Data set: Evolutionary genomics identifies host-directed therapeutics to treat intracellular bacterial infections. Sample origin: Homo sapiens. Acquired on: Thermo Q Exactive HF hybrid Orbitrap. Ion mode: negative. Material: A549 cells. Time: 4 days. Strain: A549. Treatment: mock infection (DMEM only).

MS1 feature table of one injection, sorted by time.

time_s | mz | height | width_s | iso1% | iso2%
253 | 1356.8007 | 5.5e5 | 3 | 78 | 41
253 | 684.2632 | 5.0e5 | 3 | 30 | -
253 | 701.2544 | 4.6e5 | 3 | - | -
253 | 777.5783 | 2.6e5 | 6 | - | -
253 | 758.5363 | 2.2e5 | 7 | - | -
253 | 678.4720 | 1.9e5 | 3 | - | -
253 | 842.5206 | 1.8e5 | 4 | - | -
253 | 338.3147 | 1.7e6 | 6 | 12 | -
253 | 761.5179 | 1.1e6 | 10 | 30 | -
253 | 706.4670 | 5.7e5 | 3 | 44 | -
253 | 867.5409 | 5.6e5 | 4 | 58 | -
253 | 698.2787 | 3.6e5 | 3 | - | -
253 | 832.5724 | 2.8e5 | 6 | - | -
253 | 729.2853 | 2.0e5 | 3 | - | -
254 | 806.4994 | 1.5e6 | 3 | - | -
254 | 734.4997 | 9.6e5 | 3 | - | -
254 | 763.5628 | 1.8e5 | 4 | - | -
254 | 570.3476 | 1.7e5 | 6 | - | -
254 | 754.3409 | 3.6e5 | 5 | - | -
254 | 485.3638 | 2.8e5 | 3 | - | -
254 | 989.5398 | 2.0e5 | 3 | - | -
254 | 856.4982 | 1.9e5 | 3 | - | -
254 | 749.5462 | 1.9e5 | 3 | - | -
254 | 757.3168 | 4.5e5 | 4 | - | -
254 | 693.4510 | 2.3e5 | 7 | - | -
254 | 365.3425 | 2.2e5 | 8 | - | -
254 | 703.5536 | 2.1e5 | 10 | - | -
254 | 242.1759 | 2.0e5 | 16 | - | -
254 | 925.5098 | 2.0e5 | 2 | - | -
254 | 681.5671 | 1.9e5 | 10 | - | -
255 | 853.5225 | 5.9e5 | 4 | 62 | -
255 | 839.5067 | 2.1e5 | 4 | - | -
255 | 773.3114 | 3.0e5 | 6 | - | -
255 | 889.5084 | 2.8e5 | 4 | - | -
256 | 644.4388 | 5.6e5 | 8 | - | -
256 | 1153.7221 | 5.4e5 | 3 | 65 | 37
256 | 740.3268 | 4.8e5 | 4 | - | -
256 | 927.5381 | 4.4e5 | 5 | 60 | -
256 | 903.5631 | 1.9e5 | 4 | - | -
256 | 1544.0427 | 5.0e5 | 5 | 77 | 62
